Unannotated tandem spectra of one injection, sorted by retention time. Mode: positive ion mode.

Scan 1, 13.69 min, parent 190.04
81.0678; 100

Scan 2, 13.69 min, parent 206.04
73.0292; 19
98.9653; 90
123.0780; 100
124.0793; 50
124.0846; 75

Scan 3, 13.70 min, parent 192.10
105.0747; 29
134.0964; 100

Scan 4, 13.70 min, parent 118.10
58.0661; 100
59.0741; 21
59.9294; 14
61.9284; 14
71.9308; 12
72.9382; 6
76.9321; 9

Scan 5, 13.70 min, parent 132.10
61.9299; 7
62.9291; 100
103.9573; 16

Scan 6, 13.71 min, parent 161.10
91.0530; 14
117.0651; 8
133.0625; 29
146.0793; 52
161.1003; 100

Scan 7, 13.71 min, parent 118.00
55.9333; 4
57.9343; 4
58.0653; 100
59.0727; 36
59.9310; 24
61.9274; 28
72.9353; 4
76.9334; 21
89.9420; 3

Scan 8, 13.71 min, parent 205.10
55.0553; 5
57.0702; 7
77.0363; 10
91.0537; 6
115.0563; 2
119.9748; 5
121.0324; 2
123.0408; 2
123.0810; 100
149.0237; 10

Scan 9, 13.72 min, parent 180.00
73.0286; 100

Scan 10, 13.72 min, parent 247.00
93.0730; 6
117.0643; 28
121.1069; 7
124.0913; 14
187.1441; 44
229.1443; 100

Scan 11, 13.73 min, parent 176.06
176.1242; 100

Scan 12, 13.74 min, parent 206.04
91.0548; 100

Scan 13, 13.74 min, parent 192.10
192.1401; 100

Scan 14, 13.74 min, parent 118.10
58.0653; 100
59.0741; 32
59.9319; 12
61.9295; 3
71.9289; 3
72.9392; 3
76.9327; 18

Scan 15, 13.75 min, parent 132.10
62.9285; 100
103.9557; 33

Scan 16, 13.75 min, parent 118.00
58.0651; 100
59.0724; 25
59.9303; 24
72.9416; 4
76.9308; 9

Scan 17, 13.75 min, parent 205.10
77.0429; 7
91.0521; 3
107.0895; 3
123.0816; 100
187.1498; 12
189.1125; 4

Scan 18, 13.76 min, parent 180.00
78.0398; 100

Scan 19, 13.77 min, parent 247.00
165.0882; 100
191.1366; 18
229.1485; 79

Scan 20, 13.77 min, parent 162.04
57.9325; 16
70.0637; 9
73.0290; 100
98.9557; 3
116.0702; 12
116.0769; 3
144.0640; 26
146.0915; 25

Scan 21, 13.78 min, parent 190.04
72.9359; 42
102.9544; 100

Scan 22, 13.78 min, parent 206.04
73.0273; 64
123.0700; 100
123.0768; 50
124.0900; 33

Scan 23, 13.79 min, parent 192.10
94.0716; 100

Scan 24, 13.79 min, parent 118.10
58.0649; 100
59.0720; 9
59.0796; 6
59.9308; 12
61.9287; 6
72.9377; 9
76.9320; 18

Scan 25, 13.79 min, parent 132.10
61.9291; 17
62.9285; 100
86.0938; 7
90.9010; 11
103.9572; 55

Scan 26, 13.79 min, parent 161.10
91.0508; 59
105.0705; 85
128.0585; 23
131.0477; 47
146.0802; 100
161.1033; 39

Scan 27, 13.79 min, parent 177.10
77.0365; 6
91.0534; 26
93.0684; 7
149.0228; 100

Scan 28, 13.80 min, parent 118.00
58.0647; 100
59.0709; 18
59.0780; 6
59.9304; 15
61.9276; 2
76.9341; 11

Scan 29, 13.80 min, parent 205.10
69.0325; 8
77.0394; 19
123.0772; 100
149.0265; 12
176.9894; 6
187.1474; 15

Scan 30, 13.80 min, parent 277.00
81.0673; 20
119.0838; 47
184.0786; 59
235.1689; 100

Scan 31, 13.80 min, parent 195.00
77.0378; 47
93.0319; 25
95.0482; 59
121.0286; 76
137.0633; 12
139.0386; 22
149.0573; 31
163.0708; 16
165.0025; 16
167.0692; 100

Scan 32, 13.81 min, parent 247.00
165.0923; 100
191.0981; 36

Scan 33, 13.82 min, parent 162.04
70.0622; 25
73.0274; 100
116.0701; 83

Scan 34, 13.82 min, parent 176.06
176.1360; 100

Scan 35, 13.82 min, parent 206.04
60.0810; 42
124.0822; 100
188.1466; 25

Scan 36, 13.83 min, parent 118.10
58.0651; 100
59.0746; 36
59.9298; 20
61.9288; 10
71.9287; 4
76.9356; 11
76.9393; 5

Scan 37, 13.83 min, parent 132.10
62.9282; 100
72.9362; 8
90.8970; 7
103.9562; 29

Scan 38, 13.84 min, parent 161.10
133.0681; 21
146.0836; 100

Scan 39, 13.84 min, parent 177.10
65.0451; 4
91.0528; 18
128.0634; 5
135.0817; 16
149.0209; 100

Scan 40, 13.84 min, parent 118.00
58.0656; 100
59.0731; 25
59.9302; 24
71.9287; 4
72.9378; 13
76.9322; 23

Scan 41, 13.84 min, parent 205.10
55.0550; 2
91.0566; 6
95.0845; 7
105.0720; 14
115.0512; 25
122.9722; 7
123.0791; 100
149.0218; 16
150.9736; 16

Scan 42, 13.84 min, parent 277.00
89.0593; 35
114.9884; 99
151.0968; 45
184.0740; 100
235.1743; 57

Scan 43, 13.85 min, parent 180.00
122.0933; 100

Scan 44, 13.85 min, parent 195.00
65.0375; 21
77.0374; 47
91.0522; 7
93.0326; 16
95.0488; 69
121.0294; 68
149.0611; 20
149.0727; 7
163.0754; 23
167.0689; 100

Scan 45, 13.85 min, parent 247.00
131.0817; 71
165.0905; 100
229.1341; 71

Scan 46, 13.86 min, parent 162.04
57.9374; 5
70.0680; 5
73.0276; 100
116.0781; 50
146.0981; 55

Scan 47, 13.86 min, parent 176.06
149.1098; 100

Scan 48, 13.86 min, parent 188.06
128.9612; 100

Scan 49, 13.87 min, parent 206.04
73.0319; 93
149.0211; 100

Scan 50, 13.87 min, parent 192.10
192.0889; 100

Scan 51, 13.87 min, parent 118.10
58.0653; 100
59.0740; 31
59.9291; 7
61.9255; 7
76.9344; 19

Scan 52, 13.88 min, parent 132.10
62.9304; 100
103.9566; 37

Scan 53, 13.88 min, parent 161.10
161.1023; 100

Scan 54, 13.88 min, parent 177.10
149.0275; 100

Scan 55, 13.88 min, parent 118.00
58.0630; 100
59.0724; 5
59.9289; 5
76.9313; 12

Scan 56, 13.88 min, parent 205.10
123.0790; 100
123.0841; 23

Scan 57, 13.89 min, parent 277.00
77.0452; 100

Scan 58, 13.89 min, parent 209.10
209.1422; 100

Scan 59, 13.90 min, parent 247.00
247.1681; 100
247.1965; 7

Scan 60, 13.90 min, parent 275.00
55.0539; 100

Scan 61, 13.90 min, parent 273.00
207.0449; 100

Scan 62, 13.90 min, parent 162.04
73.0268; 100

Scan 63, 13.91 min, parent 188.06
101.9487; 100

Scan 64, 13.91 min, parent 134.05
64.9289; 100

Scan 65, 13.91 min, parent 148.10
132.0760; 100

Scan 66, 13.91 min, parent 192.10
190.0832; 100

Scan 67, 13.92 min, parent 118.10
58.0653; 100
59.0720; 35
59.9302; 12

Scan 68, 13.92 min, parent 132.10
62.9290; 100

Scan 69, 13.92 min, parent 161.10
77.0391; 38
91.0527; 28
131.0890; 100

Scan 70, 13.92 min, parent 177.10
121.0294; 60
149.0249; 100

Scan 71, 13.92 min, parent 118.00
58.0654; 100
59.0760; 13
61.9283; 7
76.9327; 23

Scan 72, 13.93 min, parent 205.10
95.0901; 11
123.0807; 100
190.1095; 8

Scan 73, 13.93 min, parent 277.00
147.1189; 100

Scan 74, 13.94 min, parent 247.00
247.0891; 27
247.1346; 13
247.1581; 100
247.1818; 40
247.2133; 27

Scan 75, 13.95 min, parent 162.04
70.0624; 21
73.0280; 100
116.0684; 51
146.0937; 9

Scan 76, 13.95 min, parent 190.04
190.1628; 100

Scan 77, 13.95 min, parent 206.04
123.0756; 100

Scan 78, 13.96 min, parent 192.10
192.1495; 100

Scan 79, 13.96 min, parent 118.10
55.9346; 3
58.0654; 100
59.0730; 20
59.0796; 6
59.9299; 15
61.9277; 12
71.9287; 3
76.9332; 23

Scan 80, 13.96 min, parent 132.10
62.9286; 100
71.9299; 4
77.0353; 2
90.9025; 7
103.9557; 23

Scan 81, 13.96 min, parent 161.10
79.0548; 33
91.0521; 23
118.0373; 21
119.0832; 16
128.0627; 50
133.0645; 34
133.1006; 17
143.0832; 18
145.0808; 18
161.0983; 100

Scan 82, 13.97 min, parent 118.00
55.9332; 6
58.0652; 100
59.0730; 23
59.9296; 16
61.9270; 20
72.9354; 6
76.9318; 20

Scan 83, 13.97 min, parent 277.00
57.0685; 31
121.0638; 19
133.0994; 13
149.1314; 18
161.0566; 25
161.0933; 83
175.1115; 39
179.1063; 31
203.1082; 24
221.1149; 100

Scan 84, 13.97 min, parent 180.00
77.0379; 63
106.0670; 50
108.0849; 100
134.0943; 14

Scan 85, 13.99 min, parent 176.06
55.9331; 100

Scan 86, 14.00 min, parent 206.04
73.0270; 26
123.0804; 31
124.0829; 100

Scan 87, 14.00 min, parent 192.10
192.1506; 100

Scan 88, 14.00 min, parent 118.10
58.0655; 100
59.0732; 42
59.9300; 35
61.9279; 7
71.9282; 5
72.9365; 11
76.9306; 24

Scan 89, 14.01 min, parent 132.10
62.9286; 100
72.9373; 24
86.0953; 5
90.9362; 3
103.9596; 17

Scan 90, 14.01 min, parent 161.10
77.0385; 20
84.9615; 16
91.0560; 6
105.0722; 12
117.0712; 25
119.0864; 64
133.0639; 24
146.0840; 35
161.1028; 100

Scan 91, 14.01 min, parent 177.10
57.9359; 22
65.0374; 26
77.0360; 26
94.8971; 28
94.9078; 21
121.0352; 8
131.0810; 8
135.9249; 100
149.0224; 62

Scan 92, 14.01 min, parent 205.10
55.0514; 4
95.0881; 4
107.0967; 4
109.0977; 6
117.0610; 6
119.0848; 4
121.1021; 10
123.0798; 100
149.0240; 15
205.1028; 4

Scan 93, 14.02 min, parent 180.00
180.0975; 100

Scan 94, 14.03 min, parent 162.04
57.9339; 9
58.9413; 13
70.0644; 7
73.0269; 100
84.9436; 16
99.9670; 6
116.0711; 51

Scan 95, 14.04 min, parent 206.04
123.0805; 66
123.0929; 50
124.0791; 100

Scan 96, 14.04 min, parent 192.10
119.0455; 100

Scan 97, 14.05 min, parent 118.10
57.9346; 7
58.0643; 100
59.0709; 30
59.9273; 22
61.9252; 9
71.9255; 5
72.9354; 7
76.9316; 16

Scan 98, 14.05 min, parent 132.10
62.9277; 100
63.9263; 8
90.8951; 15
90.9092; 5
102.9526; 9
103.9552; 42

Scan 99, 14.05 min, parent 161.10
84.9575; 38
91.0535; 39
105.0685; 84
115.0499; 44
133.0662; 100
146.0812; 74

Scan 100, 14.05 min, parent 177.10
59.9257; 12
65.0377; 18
91.0527; 50
94.8958; 33
121.0239; 25
121.1050; 57
131.0931; 51
135.9231; 44
149.0191; 100
177.0995; 20

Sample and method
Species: Mus musculus
Mass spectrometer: ABI Sciex 5600 TripleTOF
Sample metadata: material: serum; genotype: Ahr heterozygous (Ahr+/-); treatment: none (chow diet); chromatography: Reversed phase; ACQUITY UPLC BEH C18 (100 x 2.1mm,1.7um)
Study: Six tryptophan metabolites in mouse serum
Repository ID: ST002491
